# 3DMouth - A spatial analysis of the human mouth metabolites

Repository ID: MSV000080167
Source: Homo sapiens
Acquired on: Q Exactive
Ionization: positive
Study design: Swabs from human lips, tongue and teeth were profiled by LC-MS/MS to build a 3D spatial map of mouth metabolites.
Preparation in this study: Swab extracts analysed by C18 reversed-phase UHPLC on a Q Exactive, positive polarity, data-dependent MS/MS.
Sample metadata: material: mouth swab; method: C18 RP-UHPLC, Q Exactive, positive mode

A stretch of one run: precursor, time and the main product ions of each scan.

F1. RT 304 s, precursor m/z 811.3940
155.0701 100
101.0600 51
217.1068 34
173.0807 24
433.2064 21
111.0442 14
156.0734 10
261.1330 8
317.1591 8
149.0710 7

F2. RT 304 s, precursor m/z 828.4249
155.0701 100
101.0601 51
217.1068 40
433.2063 30
173.0807 25
111.0442 17
317.1591 11
156.0736 9
649.3065 9
261.1330 9

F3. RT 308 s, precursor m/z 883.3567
883.3568 100
155.0701 17
217.1069 7
173.0806 7
433.2058 4
111.0443 3
709.3149 3
735.2929 2
389.1802 2
156.0735 1

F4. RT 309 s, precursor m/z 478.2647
155.0701 100
433.2064 42
173.0808 27
217.1067 26
111.0443 20
184.1331 20
156.0736 14
156.1382 13
129.0548 8
389.1799 8

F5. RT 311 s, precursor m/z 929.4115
155.0700 100
219.0761 44
217.1068 40
173.0807 30
111.0442 18
433.2062 17
261.1328 9
156.0734 8
389.1800 7
649.3056 7

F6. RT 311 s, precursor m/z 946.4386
155.0700 100
219.0761 45
217.1068 42
173.0807 30
433.2063 20
111.0442 17
261.1328 9
649.3058 8
156.0734 8
281.1126 7

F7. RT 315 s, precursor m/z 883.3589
883.3569 100
155.0702 21
173.0807 7
217.1067 7
219.0766 4
111.0444 4
433.2059 4
149.0711 4
735.2930 2
709.3104 2

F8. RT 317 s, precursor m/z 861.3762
155.0702 100
219.0763 43
217.1069 40
149.0709 38
259.1075 38
193.0971 31
173.0808 30
365.1703 28
111.0443 23
433.2062 19

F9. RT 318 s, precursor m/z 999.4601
155.0701 100
259.1075 45
173.0807 44
111.0443 38
217.1069 34
401.1800 28
365.1700 23
193.0971 23
149.0709 15
185.0810 14

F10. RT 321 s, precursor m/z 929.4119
155.0701 100
219.0761 46
217.1068 39
173.0807 28
111.0442 20
433.2063 19
156.0734 9
261.1328 8
649.3055 8
281.1127 7

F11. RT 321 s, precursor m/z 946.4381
155.0701 100
219.0761 48
217.1068 43
173.0807 30
433.2062 24
111.0442 18
649.3058 10
261.1328 10
281.1127 10
156.0735 9

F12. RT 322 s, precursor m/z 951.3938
951.3932 100
907.4025 2
155.0702 1
908.4062 1
777.3553 1
473.2085 1
219.0796 1
759.3519 1

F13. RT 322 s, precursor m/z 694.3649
155.0701 100
217.1069 39
173.0807 38
649.3063 29
111.0443 22
694.3633 13
103.0757 12
433.2063 11
605.2818 10
650.3088 9

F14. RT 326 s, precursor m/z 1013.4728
155.0701 100
259.1074 42
173.0807 24
217.1068 21
111.0443 21
193.0970 15
303.1333 13
231.1125 12
149.0709 10
156.0735 8

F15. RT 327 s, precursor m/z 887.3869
887.3875 100
155.0704 1

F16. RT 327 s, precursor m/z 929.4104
155.0701 100
219.0761 45
217.1068 38
173.0807 29
111.0442 19
433.2063 18
156.0735 9
261.1329 8
649.3057 7
281.1127 7

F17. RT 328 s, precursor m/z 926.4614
155.0701 100
217.1068 25
173.0807 25
111.0443 14
865.4048 9
156.0735 9
433.2065 8
909.4312 7
866.4094 6
83.0497 5

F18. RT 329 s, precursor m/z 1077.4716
155.0701 100
219.0762 32
259.1072 31
217.1068 31
149.0708 28
173.0807 26
193.0972 24
365.1703 19
111.0443 18
433.2060 13

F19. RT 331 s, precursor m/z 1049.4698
155.0701 100
111.0443 36
173.0807 35
217.1068 30
129.0546 11
229.1068 10
83.0496 10
433.2065 9
1049.4792 8
389.1804 8

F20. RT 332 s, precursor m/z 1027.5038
155.0701 100
101.0600 37
217.1069 27
173.0807 20
433.2063 15
111.0442 14
156.0736 9
649.3060 9
317.1589 7
261.1331 7

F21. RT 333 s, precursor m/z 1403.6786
155.0701 100
217.1068 27
173.0807 25
111.0443 14
433.2063 12
261.1329 8
83.0496 6
156.0734 6
649.3059 6
389.1801 5

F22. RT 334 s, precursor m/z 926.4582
155.0701 100
217.1068 30
173.0806 28
111.0442 16
433.2062 10
389.1801 7
156.0735 7
909.4313 7
261.1330 6
129.0546 6

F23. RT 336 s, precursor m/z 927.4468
155.0701 100
217.1067 33
173.0806 30
111.0442 16
433.2061 13
156.0734 9
389.1799 9
261.1329 9
83.0496 6
129.0546 6

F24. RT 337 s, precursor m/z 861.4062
861.4070 100
270.3150 31
155.0700 10
271.3181 5
173.0806 4
217.1068 3
149.0708 3
111.0445 3
219.0758 2
259.1073 2

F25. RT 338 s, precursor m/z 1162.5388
155.0700 100
219.0760 37
217.1067 30
173.0807 26
111.0442 17
433.2060 14
156.0733 7
261.1328 7
649.3054 6
83.0496 6

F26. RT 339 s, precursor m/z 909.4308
155.0701 100
173.0806 24
217.1067 20
111.0442 17
433.2055 8
156.0734 7
83.0496 7
129.0546 6
261.1328 6
389.1797 5

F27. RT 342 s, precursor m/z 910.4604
155.0701 100
217.1068 27
173.0807 27
111.0443 18
865.4075 14
433.2067 10
83.0497 8
129.0545 6
156.0737 6
389.1800 6

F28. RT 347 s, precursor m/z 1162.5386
155.0700 100
219.0761 39
217.1067 36
173.0807 27
111.0442 17
433.2062 15
156.0734 8
261.1328 8
649.3056 7
83.0496 6

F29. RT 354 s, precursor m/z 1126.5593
155.0701 100
173.0807 25
217.1068 24
111.0443 15
156.0735 9
433.2065 7
83.0496 7
1081.5048 6
389.1802 5
129.0547 5

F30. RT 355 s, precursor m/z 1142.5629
155.0701 100
173.0807 25
217.1068 24
111.0442 15
156.0735 7
433.2063 7
83.0496 6
389.1800 6
129.0547 5
261.1329 5

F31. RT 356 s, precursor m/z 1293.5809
155.0701 100
259.1074 33
217.1068 30
219.0762 30
149.0709 25
173.0808 25
193.0970 22
111.0442 21
365.1701 18
433.2064 9

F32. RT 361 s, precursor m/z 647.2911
155.0701 100
217.1068 29
173.0807 25
111.0443 17
103.0757 10
156.0735 10
83.0496 7
129.0546 6
389.1799 5
127.0754 4

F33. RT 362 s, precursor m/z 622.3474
103.0757 100
155.0701 40
147.1014 27
195.0502 21
173.0807 16
217.1067 15
111.0443 10
237.0788 10
89.0601 9
225.0425 8

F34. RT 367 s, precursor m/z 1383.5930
1383.5940 100
155.0701 24
156.0746 6
173.0821 6
217.1085 6
219.0776 5
111.0449 4
91.9286 2
83.0501 2
975.4381 2

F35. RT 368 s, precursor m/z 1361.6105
155.0701 100
219.0761 33
217.1068 29
173.0807 24
111.0442 18
433.2062 10
83.0496 8
156.0734 6
261.1328 6
389.1798 6

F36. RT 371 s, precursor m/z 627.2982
155.0701 100
627.3006 74
173.0807 32
217.1068 26
111.0443 22
208.1015 15
156.0735 9
83.0497 8
103.0757 8
316.1513 8

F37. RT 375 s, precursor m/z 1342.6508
155.0701 100
173.0807 22
217.1068 22
111.0442 15
156.0734 8
83.0496 6
433.2065 6
129.0547 5
389.1797 5
261.1329 4

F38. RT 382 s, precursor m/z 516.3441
193.0606 100
315.1333 96
123.0805 83
371.1959 35
83.0860 21
316.1367 20
453.2740 19
103.0756 11
194.0640 10
372.1991 10

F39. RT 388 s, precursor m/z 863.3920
155.0701 100
217.1068 25
173.0807 24
111.0443 17
156.0735 11
83.0496 7
433.2057 7
389.1801 6
129.0546 6
149.0708 5

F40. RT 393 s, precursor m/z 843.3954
843.3964 100
155.0701 46
103.0756 17
111.0442 14
173.0808 13
217.1068 12
433.2072 5
113.0612 5
89.0601 5
83.0497 4

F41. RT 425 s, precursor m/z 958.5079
297.0456 100
103.0757 95
155.0701 36
285.0090 25
298.0463 25
283.0301 22
147.1014 19
173.0807 12
217.1066 11
89.0602 10

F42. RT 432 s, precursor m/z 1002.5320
103.0757 100
297.0456 94
155.0701 38
285.0091 27
298.0462 24
283.0301 23
147.1014 21
217.1070 11
89.0602 11
173.0806 10

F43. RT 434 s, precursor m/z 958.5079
297.0456 100
103.0757 92
155.0701 29
298.0462 25
285.0089 24
283.0300 23
147.1014 22
89.0602 11
173.0805 9
217.1069 8

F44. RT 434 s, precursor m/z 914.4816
297.0457 100
103.0757 89
155.0701 47
298.0463 26
283.0300 25
285.0092 23
147.1013 17
217.1070 12
111.0442 12
89.0602 12

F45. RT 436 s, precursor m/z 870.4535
297.0456 100
103.0757 80
155.0701 33
298.0462 28
283.0302 22
285.0090 20
147.1013 14
89.0602 12
173.0807 9
111.0443 9

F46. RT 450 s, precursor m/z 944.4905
155.0701 100
299.0613 96
103.0757 59
111.0443 23
173.0807 22
300.0621 22
217.1068 21
89.0602 18
147.1013 15
133.0860 10

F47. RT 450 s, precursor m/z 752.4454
103.0756 100
239.0945 33
147.1014 29
89.0601 12
147.0470 10
752.4446 8
240.0953 7
133.0858 7
221.0839 6
207.0865 5

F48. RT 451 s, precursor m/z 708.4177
103.0756 100
147.1014 25
239.0945 23
89.0601 12
147.0470 10
133.0858 7
708.4208 6
240.0952 5
104.0789 5
221.0837 5

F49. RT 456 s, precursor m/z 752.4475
103.0756 100
147.1014 28
239.0945 26
299.0611 25
300.0617 15
89.0601 14
301.0590 11
147.0470 9
133.0859 9
752.4475 7

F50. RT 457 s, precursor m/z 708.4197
103.0757 100
239.0946 28
147.1014 25
147.0470 11
89.0601 10
708.4202 7
240.0954 6
133.0859 6
221.0838 5
104.0789 5

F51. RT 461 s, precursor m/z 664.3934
103.0756 100
147.1013 26
239.0945 24
147.0470 12
664.3928 8
89.0601 8
207.0864 7
240.0953 6
251.1125 5
191.0732 5

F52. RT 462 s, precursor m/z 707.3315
299.0613 100
103.0757 75
300.0619 26
239.0946 22
147.1014 18
89.0602 17
301.0589 9
133.0859 9
283.0292 6
281.0504 6

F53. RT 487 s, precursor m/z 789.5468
103.0756 100
147.1014 21
89.0601 16
133.0858 10
155.0701 9
147.0469 8
95.0163 7
104.0790 6
91.0578 6
87.0445 5

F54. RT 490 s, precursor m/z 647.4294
103.0757 100
155.0701 60
365.1703 60
149.0708 37
309.2784 34
413.3156 27
259.1076 24
173.0808 24
147.1014 21
193.0970 20

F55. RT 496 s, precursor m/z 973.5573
973.5596 100
103.0757 39
147.1013 8
355.0695 7
561.2508 7
155.0701 7
89.0602 6
285.0094 6
91.0578 5
133.0859 4

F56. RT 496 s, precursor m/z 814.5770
103.0757 100
457.3419 47
89.0602 45
147.1014 36
133.0858 35
385.2425 24
458.3449 17
177.1120 10
155.0701 7
149.0709 7

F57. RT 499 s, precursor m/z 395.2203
331.1774 100
349.1880 83
189.0055 83
174.9902 73
173.0107 51
177.0079 46
116.9734 34
367.1981 30
158.9950 28
351.1840 27

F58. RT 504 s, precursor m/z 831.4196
831.4187 100
103.0756 62
147.1014 14
89.0601 7
147.0470 5
95.0162 4
104.0789 4
155.0700 4
133.0858 4
225.0428 2

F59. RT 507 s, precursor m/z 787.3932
787.3929 100
103.0757 30
147.1014 7
184.0733 5
89.0601 4
155.0701 4
133.0857 2
95.0163 2
104.0790 2
147.0471 2

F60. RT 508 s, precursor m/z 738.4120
103.0757 100
225.0426 29
147.1014 24
147.0471 10
89.0602 9
237.0788 7
226.0432 5
738.4117 5
91.0578 5
104.0790 5

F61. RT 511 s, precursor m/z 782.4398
103.0757 100
225.0426 28
147.1014 26
89.0602 10
147.0471 10
91.0578 8
237.0789 6
133.0858 5
104.0789 5
782.4379 5

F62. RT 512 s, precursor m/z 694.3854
103.0756 100
147.1013 25
225.0425 25
237.0787 10
147.0470 9
89.0601 7
226.0428 5
104.0789 5
91.0578 5
207.0864 5

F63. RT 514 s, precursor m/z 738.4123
103.0756 100
225.0426 28
147.1014 24
147.0471 11
237.0787 8
89.0601 7
91.0578 6
738.4109 5
226.0429 5
104.0789 5

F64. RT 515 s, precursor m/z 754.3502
355.0694 100
285.0092 51
91.0578 50
103.0756 49
356.0699 36
373.0799 15
286.0095 14
309.2782 14
147.1014 14
357.0675 11

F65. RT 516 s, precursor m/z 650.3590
103.0756 100
147.1014 25
225.0425 19
237.0788 12
207.0864 7
89.0601 5
255.0894 5
281.1050 5
104.0789 5
251.1124 4

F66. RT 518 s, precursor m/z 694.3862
103.0756 100
147.1014 27
225.0425 25
237.0788 11
147.0470 9
91.0578 7
89.0601 6
694.3848 5
226.0429 5
207.0865 5

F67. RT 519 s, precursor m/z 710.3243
355.0693 100
309.2781 97
103.0756 61
91.0578 51
285.0091 49
356.0699 38
310.2815 22
147.1013 17
373.0797 15
357.0673 14

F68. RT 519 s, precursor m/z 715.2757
715.2823 100
103.0757 41
147.1015 9
89.0601 6
95.0163 4
147.0470 4
91.0578 4
133.0858 3
359.0719 3
309.2782 3

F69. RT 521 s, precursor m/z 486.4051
486.4047 100
75.1003 30
100.0760 16
103.0757 9
413.3145 3
89.0611 3
147.0490 2
95.0174 2
149.0730 2
414.3252 2

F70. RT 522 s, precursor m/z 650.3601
103.0757 100
147.1014 25
225.0426 20
309.2783 17
237.0788 12
281.2471 10
89.0601 8
91.0578 7
207.0865 6
255.0894 5

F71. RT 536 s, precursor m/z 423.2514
359.2085 100
189.0055 81
377.2193 77
174.9901 58
173.0106 45
177.0078 43
341.1977 32
361.2044 31
203.0209 30
116.9733 26

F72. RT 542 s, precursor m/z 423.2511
359.2088 100
189.0055 93
174.9900 82
377.2194 68
173.0106 57
177.0079 54
203.0210 32
341.1982 31
116.9721 31
158.9950 31

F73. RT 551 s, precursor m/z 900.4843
103.0756 100
147.1014 24
299.0612 18
167.0553 15
89.0601 10
147.0470 9
133.0859 6
225.0425 5
104.0789 5
149.0446 5

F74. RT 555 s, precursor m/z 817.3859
817.3879 100
103.0757 66
147.1014 13
89.0602 8
147.0471 6
133.0859 6
95.0162 5
104.0789 3
91.0579 3
87.0445 3

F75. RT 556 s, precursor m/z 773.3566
773.3597 100
103.0756 42
147.1014 11
89.0601 6
147.0470 4
95.0163 4
133.0858 3
491.2809 3
104.0790 2
309.2780 2

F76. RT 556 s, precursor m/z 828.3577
359.0280 100
103.0757 86
429.0882 49
91.0578 42
360.0282 31
167.0553 23
430.0887 21
147.1014 20
89.0602 13
361.0254 11

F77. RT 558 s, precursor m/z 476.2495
155.0701 100
433.2069 95
200.2372 67
173.0809 29
434.2097 23
201.2434 19
217.1099 16
111.0455 12
90.9778 11
156.0748 9

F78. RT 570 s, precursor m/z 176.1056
135.0791 100
176.1061 76
134.0713 59
82.0531 45
95.0608 33
136.0864 21
135.0668 20
94.0530 18
136.0742 13
161.0821 12

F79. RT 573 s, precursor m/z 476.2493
200.2370 100
155.0701 84
433.2064 71
434.2108 23
173.0810 20
217.1068 17
201.2405 16
156.0756 10
111.0454 8
389.1848 6

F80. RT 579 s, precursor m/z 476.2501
155.0701 100
200.2371 99
433.2061 74
173.0833 22
217.1068 20
434.2093 20
201.2409 18
389.1865 12
98.9857 12
111.0458 11

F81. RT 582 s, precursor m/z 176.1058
135.0791 100
176.1057 62
134.0712 61
82.0531 41
95.0608 26
94.0530 20
136.0857 13
108.0684 12
161.0820 11
93.0452 10

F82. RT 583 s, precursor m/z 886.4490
103.0757 100
147.1014 22
239.0947 15
299.0612 11
147.0470 11
167.0553 8
89.0601 7
91.0578 7
237.0787 5
95.0163 5

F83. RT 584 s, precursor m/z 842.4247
103.0757 100
147.1014 24
239.0948 14
299.0612 11
147.0471 10
167.0553 8
89.0602 7
91.0578 6
237.0788 5
104.0790 5

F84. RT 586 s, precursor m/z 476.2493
200.2370 100
155.0701 81
433.2063 77
98.9845 23
173.0807 21
434.2103 18
201.2404 18
217.1103 14
111.0453 8
389.1879 8

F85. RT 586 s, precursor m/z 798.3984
103.0757 100
147.1014 23
239.0947 10
299.0614 9
89.0602 7
237.0789 6
167.0552 6
91.0579 5
147.0472 5
225.0426 5

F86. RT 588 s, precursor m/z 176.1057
135.0790 100
176.1057 60
134.0712 54
82.0531 33
95.0608 22
94.0530 15
136.0860 14
108.0684 10
161.0820 10
93.0452 9

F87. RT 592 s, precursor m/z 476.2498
200.2371 100
155.0702 74
433.2064 59
201.2404 20
434.2101 18
173.0832 15
217.1102 13
389.1801 11
111.0455 8
98.9855 6

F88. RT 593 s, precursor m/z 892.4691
103.0757 100
147.1014 18
89.0602 10
147.0470 7
95.0173 6
270.3153 6
225.0424 6
91.0578 5
104.0789 5
133.0861 5

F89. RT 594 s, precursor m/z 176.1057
135.0791 100
176.1057 64
134.0712 53
82.0531 33
95.0608 23
94.0530 15
136.0858 13
161.0819 9
108.0684 9
93.0451 8

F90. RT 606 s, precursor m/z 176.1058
135.0791 100
176.1057 60
134.0712 54
82.0531 34
95.0608 23
94.0530 16
136.0859 13
108.0684 10
161.0819 9
93.0452 9

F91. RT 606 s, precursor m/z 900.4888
103.0757 100
147.1014 21
89.0601 10
147.0471 9
95.0163 7
133.0876 7
225.0425 6
91.0579 6
104.0790 6
299.0612 5

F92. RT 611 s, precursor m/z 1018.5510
103.0756 100
147.1014 20
89.0602 10
104.0802 7
95.0163 6
147.0489 6
91.0578 5
225.0426 5
133.0875 5
299.0619 4

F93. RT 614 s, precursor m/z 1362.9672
1362.9630 100
103.0757 57
147.1023 11
227.2021 6
309.2825 4
255.2327 3
147.0475 2
133.0862 2
1080.7303 2
299.0630 2

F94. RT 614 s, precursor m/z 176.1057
135.0791 100
176.1057 71
134.0713 52
82.0531 35
95.0608 22
94.0530 15
136.0858 12
108.0685 10
161.0820 10
153.0896 8

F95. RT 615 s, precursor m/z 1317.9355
1317.9338 100
103.0756 26
309.2787 8
255.2315 6
147.1021 5
227.2019 5
1035.6764 4
310.2833 4
281.2496 3
311.2891 2

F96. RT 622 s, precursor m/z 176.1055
135.0790 100
176.1056 59
134.0712 58
82.0530 30
95.0608 22
94.0529 18
136.0860 12
108.0684 10
93.0451 9
161.0819 8

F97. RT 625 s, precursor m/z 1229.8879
1229.8829 100
103.0756 18
947.6210 4
147.1014 4
310.2820 3
309.2766 3
948.6396 3
89.0605 2
299.0625 1
311.2858 1

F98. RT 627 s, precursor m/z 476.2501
155.0703 100
200.2372 97
433.2065 83
434.2102 21
173.0808 18
201.2435 18
217.1066 16
156.0758 10
111.0454 8
389.1856 4

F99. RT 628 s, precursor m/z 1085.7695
1085.7671 100
103.0757 43
255.2318 9
147.1014 9
269.2473 5
89.0602 5
283.2678 4
133.0875 3
95.0172 3
225.0460 2

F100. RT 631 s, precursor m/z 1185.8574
1185.8553 100
103.0756 15
903.6009 4
310.2820 3
147.1014 2
309.2777 2
904.5983 2
89.0609 1
311.2890 1
225.0462 1
